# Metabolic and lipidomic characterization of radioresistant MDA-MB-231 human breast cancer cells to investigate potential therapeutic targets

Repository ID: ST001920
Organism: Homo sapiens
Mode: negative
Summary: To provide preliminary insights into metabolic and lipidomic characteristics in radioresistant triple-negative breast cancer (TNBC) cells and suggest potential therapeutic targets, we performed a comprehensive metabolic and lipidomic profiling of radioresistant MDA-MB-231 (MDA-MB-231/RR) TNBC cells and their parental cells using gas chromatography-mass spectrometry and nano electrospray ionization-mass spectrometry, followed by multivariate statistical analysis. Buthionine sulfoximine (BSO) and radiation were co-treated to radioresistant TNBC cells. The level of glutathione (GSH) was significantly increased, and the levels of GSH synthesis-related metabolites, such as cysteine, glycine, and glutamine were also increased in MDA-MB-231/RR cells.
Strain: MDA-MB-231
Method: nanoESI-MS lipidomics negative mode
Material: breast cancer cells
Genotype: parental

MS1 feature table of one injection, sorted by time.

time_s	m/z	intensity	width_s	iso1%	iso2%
30	815.4	1.7e3	2	-	-
30	651.2	1.5e3	1	-	-
30	540.1	3.9e3	6	-	-
30	774.6	3.2e3	6	-	-
30	834.7	3.1e3	2	-	-
30	746.5	3.0e3	4	-	-
30	634.1	2.9e3	12	-	-
30	507.0	2.5e3	5	-	-
30	620.9	2.4e3	1	-	-
30	911.6	2.2e3	4	-	-
30	1064.1	1.8e3	1	-	-
30	1055.6	1.4e3	1	-	-
30	510.1	3.4e3	8	-	-
30	1038.5	3.0e3	5	-	-
30	637.2	2.8e3	2	-	-
30	1087.6	2.4e3	8	-	-
30	757.2	2.4e3	4	-	-
30	1013.5	2.1e3	9	-	-
30	913.6	1.9e3	5	-	-
30	627.3	1.9e3	6	-	-
30	619.7	1.5e3	1	-	-
30	616.8	4.1e3	4	-	-
30	889.8	2.7e3	1	-	-
30	1037.9	2.5e3	7	-	-
30	1068.5	2.5e3	6	-	-
30	838.6	2.4e3	5	-	-
30	1071.0	2.2e3	2	-	-
30	605.0	1.8e3	7	-	-
30	523.3	1.8e3	1	-	-
30	554.5	1.7e3	2	-	-
30	817.3	1.7e3	2	-	-
30	911.8	1.6e3	1	-	-
30	858.6	1.4e3	1	-	-
30	824.5	1.3e3	3	-	-
31	592.5	3.8e3	4	-	-
31	618.1	3.6e3	6	-	-
31	588.7	3.2e3	1	-	-
31	833.4	3.0e3	14	-	-
31	512.1	2.6e3	8	-	-
31	732.5	2.4e3	1	-	-
31	777.5	2.3e3	5	68	-
31	1042.9	2.3e3	2	-	-
31	820.5	2.0e3	3	-	-
31	598.8	2.0e3	4	-	-
31	717.6	1.8e3	1	-	-
31	1069.8	1.8e3	4	-	-
31	1036.3	1.6e3	1	-	-
31	1095.7	1.4e3	1	-	-
31	1053.9	1.3e3	2	-	-
31	776.5	2.6e3	4	-	-
31	619.2	2.3e3	3	-	-
31	766.6	2.2e3	1	-	-
31	1087.6	2.1e3	7	-	-
31	638.6	1.6e3	2	-	-
31	772.5	1.6e3	3	-	-
31	635.5	1.6e3	1	-	-
31	1085.2	1.5e3	1	-	-
31	761.7	3.9e3	3	-	-
31	833.2	3.4e3	4	-	-
31	1066.2	3.3e3	6	103	-
31	1012.5	3.0e3	3	-	-
31	1062.9	2.6e3	2	-	-
31	620.2	2.6e3	1	-	-
31	865.5	2.1e3	1	-	-
31	644.0	2.0e3	4	-	-
31	1089.6	2.0e3	5	-	-
31	847.4	1.5e3	3	-	-
31	1030.6	1.5e3	1	-	-
31	1046.4	1.5e3	1	-	-
31	1056.0	1.4e3	1	-	-
31	566.9	4.2e3	4	-	-
31	806.9	3.2e3	2	-	-
31	791.4	2.8e3	6	-	-
31	1041.4	2.7e3	1	-	-
31	643.2	2.4e3	3	-	-
31	549.6	2.4e3	1	-	-
31	716.6	2.3e3	7	-	-
31	633.8	2.3e3	6	-	-
31	803.5	2.0e3	2	-	-
31	644.3	2.0e3	2	-	-
31	1096.1	1.8e3	2	-	-
31	842.5	1.7e3	3	-	-
31	1028.4	1.5e3	1	-	-
31	1058.0	1.5e3	1	104	-
31	625.4	1.5e3	2	-	-
31	1029.7	1.4e3	1	-	-
31	1097.6	1.2e3	1	-	-
31	816.4	3.0e3	7	71	-
31	774.8	2.3e3	1	-	-
31	600.9	2.1e3	5	-	-
31	570.4	2.0e3	5	-	-
31	850.6	1.9e3	2	-	-
31	483.1	1.9e3	3	-	-
31	660.1	1.8e3	2	-	-
31	1013.1	1.8e3	4	-	-
31	1045.0	1.8e3	1	-	-
31	849.5	1.7e3	2	-	-
31	571.1	1.7e3	1	-	-
31	598.0	3.9e3	2	-	-
31	1063.8	3.7e3	5	-	-
31	775.6	3.3e3	6	-	-
31	766.5	3.2e3	2	-	-
31	1090.7	2.4e3	1	-	-
31	635.1	2.3e3	15	-	-
31	821.4	2.0e3	1	-	-
31	1084.9	1.8e3	4	-	-
31	1034.1	1.6e3	2	-	-
31	871.3	1.6e3	1	-	-
31	655.4	1.5e3	2	-	-
31	603.9	1.5e3	1	-	-
31	588.9	4.2e3	13	-	-
31	611.6	4.0e3	4	-	-
31	794.4	2.5e3	2	-	-
31	831.0	1.5e3	1	-	-
31	874.2	1.4e3	1	-	-
31	550.2	3.5e3	4	-	-
31	1041.2	3.1e3	15	-	-
31	775.6	3.0e3	4	-	-
31	750.6	2.7e3	4	-	-
31	1011.7	2.0e3	1	82	-
31	1033.6	2.0e3	1	-	-
31	844.0	2.0e3	2	-	-
31	1044.2	2.0e3	1	-	-
31	1059.4	2.0e3	11	-	-
31	1056.4	1.7e3	2	-	-
31	870.5	1.7e3	1	-	-
31	793.4	1.5e3	1	-	-
32	1064.4	2.9e3	5	-	-
32	804.6	2.8e3	7	-	-
32	642.0	2.8e3	6	-	-
32	802.5	2.5e3	4	-	-
32	548.3	2.4e3	1	-	-
32	507.9	2.1e3	3	-	-
32	1086.7	2.1e3	3	-	-
32	1060.0	1.9e3	3	-	-
32	659.0	1.9e3	4	-	-
32	1035.5	1.8e3	1	-	-
32	768.6	1.8e3	2	-	-
32	629.2	1.7e3	4	-	-
32	830.8	1.6e3	2	-	-
32	580.3	4.1e3	3	-	-
32	593.2	3.4e3	6	-	-
32	844.5	2.9e3	10	54	-
32	1061.5	2.8e3	6	105	-
32	628.1	2.5e3	4	-	-
32	625.8	2.3e3	3	-	-
32	602.2	2.1e3	7	-	-
32	1078.9	1.3e3	1	-	-
32	558.1	3.7e3	5	-	-
32	510.6	3.2e3	2	-	-
32	819.4	3.2e3	4	-	-
32	722.5	2.5e3	4	-	-
32	666.3	2.3e3	2	-	-
32	639.2	2.3e3	8	-	-
32	745.6	2.1e3	2	-	-
32	913.7	2.1e3	5	-	-
32	638.9	2.1e3	1	-	-
32	777.6	1.8e3	1	-	-
32	659.2	1.8e3	2	-	-
32	645.1	1.6e3	1	-	-
32	1091.0	1.5e3	2	-	-
32	658.3	1.5e3	1	-	-
32	1083.7	1.3e3	1	-	-
32	612.9	3.9e3	7	-	-
32	810.6	3.2e3	5	-	-
32	636.3	2.9e3	4	-	-
32	1038.5	2.6e3	14	-	-
32	1088.5	2.5e3	10	-	-
32	600.5	2.5e3	2	-	-
32	816.4	2.2e3	3	-	-
32	648.1	2.2e3	3	-	-
32	640.7	2.2e3	2	-	-
32	540.5	2.1e3	1	-	-
32	630.4	2.1e3	2	-	-
32	1057.2	1.8e3	2	-	-
32	619.7	1.8e3	2	-	-
32	986.7	1.8e3	1	-	-
32	656.6	1.7e3	2	-	-
32	676.8	1.5e3	1	-	-
32	912.6	1.4e3	1	-	-
32	875.0	1.4e3	2	-	-
32	834.4	3.7e3	7	-	-
32	617.1	3.7e3	4	-	-
32	774.5	3.0e3	11	-	-
32	845.7	2.5e3	1	-	-
32	636.0	2.4e3	4	-	-
32	1085.9	1.9e3	1	-	-
32	638.6	1.8e3	1	-	-
32	871.5	1.8e3	1	-	-
32	814.4	1.8e3	4	-	-
32	765.6	1.7e3	2	-	-
32	750.3	1.5e3	1	-	-
32	888.6	3.9e3	4	-	-
32	567.5	3.5e3	4	-	-
32	551.1	3.3e3	9	-	-
32	888.0	2.9e3	2	-	-
32	649.1	2.5e3	5	65	-
32	716.7	2.5e3	4	-	-
32	624.2	2.4e3	9	-	-
32	767.5	2.3e3	2	-	-
